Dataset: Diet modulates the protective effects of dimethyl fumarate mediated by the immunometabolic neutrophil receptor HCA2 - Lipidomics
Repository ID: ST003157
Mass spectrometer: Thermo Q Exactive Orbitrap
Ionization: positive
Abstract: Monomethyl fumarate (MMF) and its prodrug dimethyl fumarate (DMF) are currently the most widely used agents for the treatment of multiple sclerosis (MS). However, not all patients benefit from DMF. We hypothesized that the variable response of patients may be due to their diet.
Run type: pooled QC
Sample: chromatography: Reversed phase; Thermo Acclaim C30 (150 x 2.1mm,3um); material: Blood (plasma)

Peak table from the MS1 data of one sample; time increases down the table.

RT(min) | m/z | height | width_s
36.62 | 608.6158 | 2.9e5 | 412
36.75 | 702.8624 | 8.4e5 | 10
36.75 | 566.8876 | 8.4e5 | 10
36.75 | 852.8530 | 8.3e5 | 10
36.75 | 634.8750 | 8.2e5 | 10
36.75 | 920.8406 | 7.6e5 | 10
36.75 | 716.8781 | 7.3e5 | 11
36.75 | 648.8907 | 7.3e5 | 11
36.75 | 988.8279 | 7.2e5 | 10
36.75 | 838.8370 | 7.1e5 | 10
36.75 | 498.9001 | 7.1e5 | 10
36.75 | 256.2991 | 7.1e5 | 11
36.75 | 784.8653 | 6.9e5 | 10
36.75 | 430.9128 | 6.9e5 | 10
36.75 | 580.9032 | 6.8e5 | 11
36.75 | 444.9285 | 6.6e5 | 11
36.75 | 770.8497 | 6.4e5 | 10
36.75 | 906.8241 | 6.1e5 | 10
36.75 | 512.9159 | 6.1e5 | 11
36.75 | 1056.8156 | 5.8e5 | 10
36.75 | 974.8118 | 5.5e5 | 10
36.75 | 1124.8036 | 4.4e5 | 10
36.75 | 1042.7988 | 4.3e5 | 10
36.75 | 1192.7902 | 4.2e5 | 10
36.75 | 1110.7870 | 3.8e5 | 10
36.75 | 1002.8448 | 3.6e5 | 10
36.75 | 866.8692 | 3.4e5 | 11
36.75 | 934.8572 | 3.3e5 | 11
36.75 | 1260.7778 | 3.0e5 | 10
36.75 | 1070.8326 | 2.9e5 | 10
36.75 | 1138.8201 | 2.9e5 | 10
36.75 | 730.8939 | 2.8e5 | 11
36.75 | 798.8813 | 2.7e5 | 11
36.75 | 662.9063 | 2.7e5 | 11
36.75 | 594.9188 | 2.6e5 | 11
36.75 | 458.9442 | 2.5e5 | 12
36.80 | 331.0445 | 4.4e5 | 7
36.80 | 353.0262 | 2.4e5 | 6
